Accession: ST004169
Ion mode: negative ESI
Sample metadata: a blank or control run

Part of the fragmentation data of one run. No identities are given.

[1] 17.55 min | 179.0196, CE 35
BEGIN PEAKS
65.0131: 100;
65.9971: 52;
93.0079: 6;
108.0188: 19;
109.0028: 82;
136.0137: 52;
152.0085: 5;
161.9932: 5;
179.0218: 7
END PEAKS

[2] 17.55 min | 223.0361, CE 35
BEGIN PEAKS
126.0084: 7;
153.0191: 34;
156.9416: 4;
168.0303: 5;
179.0225: 3;
180.0302: 100;
196.0251: 4;
206.0095: 26;
223.0365: 23
END PEAKS

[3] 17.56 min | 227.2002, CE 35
BEGIN PEAKS
61.9292: 1;
65.0128: 1;
65.9969: 1;
73.0277: 1;
93.9462: 1;
97.0036: 1;
101.9279: 2;
102.0081: 2;
128.0238: 1;
128.9388: 2;
135.0293: 1;
136.0142: 1;
137.9388: 1;
140.0089: 1;
156.0304: 2;
157.0142: 2;
157.9987: 2;
169.9848: 1;
172.0136: 3;
183.0296: 2;
184.0117: 1;
185.0080: 1;
198.0162: 2;
199.0250: 2;
200.0082: 1;
201.0041: 5;
209.0089: 1;
227.2006: 100
END PEAKS

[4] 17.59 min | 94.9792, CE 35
BEGIN PEAKS
76.9686: 100;
94.9792: 75
END PEAKS

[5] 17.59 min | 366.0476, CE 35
BEGIN PEAKS
165.0194: 4;
179.0222: 4;
180.0302: 100;
185.0093: 3;
190.0143: 12;
205.0254: 19;
206.0093: 6;
246.0525: 7;
268.0368: 4;
278.0208: 4;
295.0476: 74;
305.0323: 5;
321.0259: 8;
322.0586: 30;
323.0419: 28;
339.0378: 4;
349.0219: 25;
366.0481: 96
END PEAKS

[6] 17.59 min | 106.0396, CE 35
BEGIN PEAKS
64.0177: 7;
65.0131: 16;
81.0445: 3;
92.9540: 2;
106.0395: 100
END PEAKS

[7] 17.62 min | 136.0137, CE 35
BEGIN PEAKS
65.0131: 30;
65.9971: 72;
93.0080: 13;
109.0027: 4;
109.9405: 21;
136.0137: 100
END PEAKS

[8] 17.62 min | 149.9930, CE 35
BEGIN PEAKS
65.9968: 2;
97.9865: 3;
106.0032: 76;
107.0063: 3;
121.9982: 11;
149.9928: 100
END PEAKS

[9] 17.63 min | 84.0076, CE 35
BEGIN PEAKS
76.0578: 34;
84.0074: 100
END PEAKS

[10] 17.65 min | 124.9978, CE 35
BEGIN PEAKS
55.9585: 1;
124.9978: 100
END PEAKS

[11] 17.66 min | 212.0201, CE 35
BEGIN PEAKS
65.9968: 4;
88.0052: 6;
114.0082: 6;
118.0033: 4;
139.0160: 10;
142.0031: 4;
145.0141: 3;
169.0141: 7;
185.0091: 100;
212.0201: 45
END PEAKS

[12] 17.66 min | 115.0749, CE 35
BEGIN PEAKS
59.0124: 5;
71.0123: 3;
71.0487: 20;
72.0439: 1;
73.0393: 1;
74.0232: 2;
74.9923: 3;
87.0549: 2;
88.0388: 1;
89.0130: 1;
96.9758: 1;
97.0280: 3;
98.0231: 2;
115.0749: 100
END PEAKS

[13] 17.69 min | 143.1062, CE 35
BEGIN PEAKS
59.0124: 1;
71.0486: 1;
73.0279: 2;
74.0230: 1;
83.0486: 1;
89.0128: 1;
97.0645: 1;
99.0437: 5;
99.0801: 3;
99.9243: 3;
100.0025: 4;
100.0752: 1;
115.0387: 1;
125.0592: 2;
143.1062: 100
END PEAKS

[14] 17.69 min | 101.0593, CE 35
BEGIN PEAKS
56.9944: 15;
57.0331: 1;
58.0283: 2;
60.0076: 2;
60.9917: 29;
73.0280: 1;
73.9950: 1;
99.0412: 2;
101.0593: 100
END PEAKS

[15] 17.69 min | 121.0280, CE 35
BEGIN PEAKS
65.9970: 16;
66.0334: 1;
93.0331: 5;
94.0283: 8;
94.9916: 47;
121.0281: 100
END PEAKS

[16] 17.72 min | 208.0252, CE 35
BEGIN PEAKS
126.0082: 5;
153.0191: 17;
165.0194: 6;
179.0223: 27;
180.0302: 18;
181.0144: 1;
190.0139: 1;
206.0098: 3;
208.0252: 100
END PEAKS

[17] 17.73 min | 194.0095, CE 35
BEGIN PEAKS
65.9971: 49;
90.0081: 2;
102.0083: 24;
123.0185: 2;
124.0026: 4;
124.0134: 3;
142.0032: 2;
149.9927: 3;
151.0133: 2;
154.9580: 2;
164.0118: 2;
166.0147: 5;
167.0077: 2;
176.9276: 2;
194.0093: 100
END PEAKS

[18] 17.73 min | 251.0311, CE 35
BEGIN PEAKS
153.0191: 10;
165.0196: 5;
180.0040: 3;
180.0302: 100;
181.0074: 3;
206.0095: 36;
208.0256: 5;
214.9253: 35;
232.9361: 9;
251.0313: 10
END PEAKS

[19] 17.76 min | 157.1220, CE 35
BEGIN PEAKS
90.9699: 5;
97.0645: 1;
102.0084: 9;
113.0593: 2;
113.0958: 1;
130.0030: 3;
139.0751: 1;
157.1220: 100
END PEAKS

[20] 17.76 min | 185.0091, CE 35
BEGIN PEAKS
60.9917: 6;
65.0131: 41;
65.9971: 14;
89.0129: 2;
97.0647: 2;
102.0083: 14;
109.9404: 2;
114.0082: 27;
118.0028: 2;
122.9662: 2;
130.0033: 6;
135.9436: 39;
140.9768: 3;
141.0189: 8;
141.0907: 8;
142.0033: 6;
157.0142: 3;
157.9982: 18;
185.0092: 100
END PEAKS

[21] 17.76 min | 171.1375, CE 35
BEGIN PEAKS
59.0124: 2;
71.0487: 1;
89.0130: 2;
96.9586: 5;
97.0642: 1;
99.0800: 2;
100.9866: 1;
101.0593: 1;
109.0644: 1;
111.0798: 2;
113.0077: 1;
116.0238: 2;
127.0749: 8;
127.1113: 4;
127.9974: 1;
130.0864: 1;
133.1528: 1;
142.9639: 3;
144.0188: 11;
145.0024: 2;
153.0905: 1;
155.1199: 1;
171.1377: 100
END PEAKS

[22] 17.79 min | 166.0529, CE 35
BEGIN PEAKS
79.9558: 31;
80.9636: 3;
90.0084: 1;
97.0028: 1;
166.0530: 100
END PEAKS

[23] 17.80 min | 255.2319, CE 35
BEGIN PEAKS
236.9081: 1;
255.2321: 100
END PEAKS

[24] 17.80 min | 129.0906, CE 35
BEGIN PEAKS
57.0331: 2;
58.0283: 2;
59.0125: 10;
65.9969: 1;
71.0120: 1;
72.0440: 1;
73.0280: 1;
83.0488: 4;
85.0280: 3;
85.0644: 7;
86.0228: 1;
86.0595: 2;
87.0548: 2;
88.0389: 7;
100.0025: 1;
101.0706: 2;
111.0436: 5;
111.0548: 1;
112.0388: 3;
129.0907: 100
END PEAKS

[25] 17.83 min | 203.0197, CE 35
BEGIN PEAKS
77.0130: 25;
89.0130: 12;
105.0079: 11;
121.0030: 32;
132.0187: 7;
133.0029: 36;
148.0133: 4;
148.9978: 21;
160.0141: 12;
176.0088: 100;
203.0195: 4
END PEAKS

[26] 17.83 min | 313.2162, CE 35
BEGIN PEAKS
91.0205: 75;
160.0142: 23;
166.0524: 30;
188.9384: 100;
190.0150: 33;
206.9484: 44;
234.9165: 29;
294.8994: 31
END PEAKS

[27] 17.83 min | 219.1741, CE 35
BEGIN PEAKS
65.0130: 1;
65.9970: 4;
77.0129: 1;
78.9572: 1;
94.9915: 1;
106.0032: 3;
109.0026: 1;
121.0026: 1;
124.9976: 2;
136.0139: 3;
136.9975: 1;
142.9184: 1;
143.0179: 1;
148.0140: 1;
148.9978: 7;
149.9821: 3;
152.0084: 1;
157.9980: 1;
176.0090: 3;
176.9923: 1;
193.0257: 1;
200.9013: 1;
201.9880: 6;
219.1743: 100
END PEAKS

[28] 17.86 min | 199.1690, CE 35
BEGIN PEAKS
57.0110: 1;
58.0498: 1;
65.9970: 1;
78.9576: 1;
101.0131: 1;
102.0079: 2;
111.0803: 1;
117.0078: 2;
125.8938: 1;
126.0080: 4;
131.0344: 1;
137.0953: 1;
154.0030: 4;
154.9580: 4;
155.0342: 1;
155.1064: 2;
157.0148: 1;
172.0134: 2;
172.0263: 1;
173.0097: 2;
181.9982: 15;
199.1689: 100
END PEAKS

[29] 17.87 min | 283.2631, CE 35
BEGIN PEAKS
97.0969: 1;
127.0967: 1;
135.9432: 1;
166.0535: 1;
190.0137: 2;
256.0374: 4;
283.2631: 100
END PEAKS

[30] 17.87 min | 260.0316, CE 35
BEGIN PEAKS
190.0145: 100;
217.0257: 38
END PEAKS

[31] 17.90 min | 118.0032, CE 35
BEGIN PEAKS
54.0388: 1;
59.0123: 1;
65.9971: 9;
73.0279: 1;
74.0313: 2;
78.9574: 1;
94.9916: 7;
118.0032: 100
END PEAKS

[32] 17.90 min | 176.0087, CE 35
BEGIN PEAKS
65.9970: 10;
77.0131: 49;
78.9576: 16;
90.0083: 14;
105.0077: 8;
105.9917: 3;
121.0030: 71;
121.9870: 3;
122.0062: 3;
133.0028: 7;
133.9982: 3;
148.0133: 3;
148.9978: 39;
149.9819: 7;
157.9079: 5;
158.9071: 4;
158.9232: 3;
167.9924: 8;
176.0088: 100
END PEAKS

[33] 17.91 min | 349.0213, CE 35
BEGIN PEAKS
157.0143: 6;
165.0193: 100;
190.0145: 6;
206.0097: 4;
266.0209: 10;
293.0323: 12;
294.0154: 20;
321.0259: 11;
349.0201: 25
END PEAKS

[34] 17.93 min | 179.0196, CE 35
BEGIN PEAKS
65.0131: 100;
65.9971: 51;
93.0079: 4;
108.0188: 19;
109.0028: 84;
136.0137: 56;
152.0086: 6;
161.9933: 3;
179.0215: 7
END PEAKS

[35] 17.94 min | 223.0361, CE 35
BEGIN PEAKS
126.0084: 7;
153.0191: 37;
156.9417: 4;
168.0303: 6;
180.0302: 100;
196.0254: 4;
206.0095: 27;
223.0364: 22
END PEAKS

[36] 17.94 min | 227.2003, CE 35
BEGIN PEAKS
55.9235: 1;
56.9540: 1;
91.0680: 1;
101.9278: 2;
102.0081: 2;
128.0237: 1;
128.9387: 4;
137.9388: 2;
140.0091: 2;
141.0192: 1;
155.8230: 1;
156.0297: 3;
157.9980: 2;
172.0134: 2;
183.0297: 2;
184.0116: 1;
184.0259: 1;
198.0170: 1;
199.0247: 2;
201.0042: 3;
209.9922: 1;
227.2006: 100
END PEAKS

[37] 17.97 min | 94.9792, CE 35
BEGIN PEAKS
76.9686: 100;
94.9792: 71
END PEAKS

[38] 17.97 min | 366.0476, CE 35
BEGIN PEAKS
165.0194: 4;
179.0218: 4;
180.0302: 100;
190.0144: 9;
205.0254: 18;
206.0091: 7;
246.0523: 9;
268.0373: 5;
295.0476: 75;
305.0318: 4;
306.0162: 4;
321.0266: 7;
322.0582: 30;
323.0422: 27;
324.0263: 4;
339.0382: 3;
349.0222: 24;
366.0480: 89
END PEAKS

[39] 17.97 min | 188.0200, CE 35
BEGIN PEAKS
65.0130: 16;
65.9970: 17;
89.0128: 3;
90.0080: 7;
117.0078: 9;
118.0032: 100;
125.0955: 4;
126.0989: 3;
138.9406: 4;
139.9365: 5;
144.0187: 5;
145.0041: 3;
145.0135: 13;
148.9600: 6;
160.0141: 18;
160.0254: 4;
161.0090: 50
END PEAKS

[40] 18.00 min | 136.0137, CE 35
BEGIN PEAKS
65.0131: 25;
65.9971: 70;
93.0080: 12;
109.0031: 4;
109.9405: 22;
136.0137: 100
END PEAKS

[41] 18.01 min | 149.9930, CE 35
BEGIN PEAKS
97.9868: 4;
106.0032: 71;
121.9982: 15;
136.0148: 3;
149.9928: 100
END PEAKS

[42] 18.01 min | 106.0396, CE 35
BEGIN PEAKS
64.0177: 8;
65.0130: 16;
106.0396: 100
END PEAKS

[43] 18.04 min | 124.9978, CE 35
BEGIN PEAKS
73.9814: 1;
78.0918: 1;
81.0079: 1;
124.9979: 100
END PEAKS

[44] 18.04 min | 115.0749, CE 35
BEGIN PEAKS
59.0124: 4;
71.0123: 3;
71.0487: 21;
72.0438: 2;
73.0392: 1;
74.0232: 2;
74.9922: 3;
87.0547: 1;
89.0128: 2;
96.9395: 1;
97.0282: 2;
98.0233: 3;
115.0749: 100
END PEAKS

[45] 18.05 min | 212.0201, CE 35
BEGIN PEAKS
65.9970: 4;
88.0052: 6;
114.0083: 6;
115.0163: 3;
118.0032: 4;
139.0161: 10;
142.0033: 4;
145.0140: 3;
169.0143: 7;
185.0092: 100;
212.0202: 45
END PEAKS

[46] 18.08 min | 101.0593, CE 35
BEGIN PEAKS
56.9944: 14;
58.0283: 1;
60.0076: 2;
60.9917: 27;
73.0279: 1;
73.0392: 1;
99.0414: 2;
101.0593: 100
END PEAKS

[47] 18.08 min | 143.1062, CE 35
BEGIN PEAKS
59.0123: 1;
71.0124: 1;
73.0280: 2;
83.0485: 1;
89.0129: 2;
97.0642: 1;
99.0438: 5;
99.0800: 2;
99.9247: 2;
100.0026: 5;
100.0754: 1;
125.0596: 1;
143.1062: 100
END PEAKS

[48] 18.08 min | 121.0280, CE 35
BEGIN PEAKS
65.9971: 12;
93.0331: 5;
94.0283: 6;
94.9916: 47;
121.0281: 100
END PEAKS

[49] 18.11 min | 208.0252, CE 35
BEGIN PEAKS
126.0083: 6;
153.0192: 19;
165.0191: 5;
179.0223: 28;
180.0302: 19;
181.0142: 2;
190.0146: 1;
206.0096: 3;
208.0252: 100
END PEAKS

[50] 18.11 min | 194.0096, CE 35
BEGIN PEAKS
65.9971: 45;
90.0081: 2;
96.0075: 1;
102.0082: 22;
123.0184: 2;
124.0025: 4;
124.0138: 3;
140.0110: 2;
142.0031: 2;
149.9930: 3;
151.0127: 2;
154.9585: 1;
164.0116: 2;
166.0146: 6;
167.0085: 1;
176.9276: 3;
194.0094: 100
END PEAKS

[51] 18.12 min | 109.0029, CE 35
BEGIN PEAKS
65.0131: 63;
65.9971: 100;
66.0334: 4;
67.0286: 7;
81.0443: 12;
81.9920: 16;
82.0282: 3;
91.0206: 3;
92.9998: 5;
109.0029: 26
END PEAKS
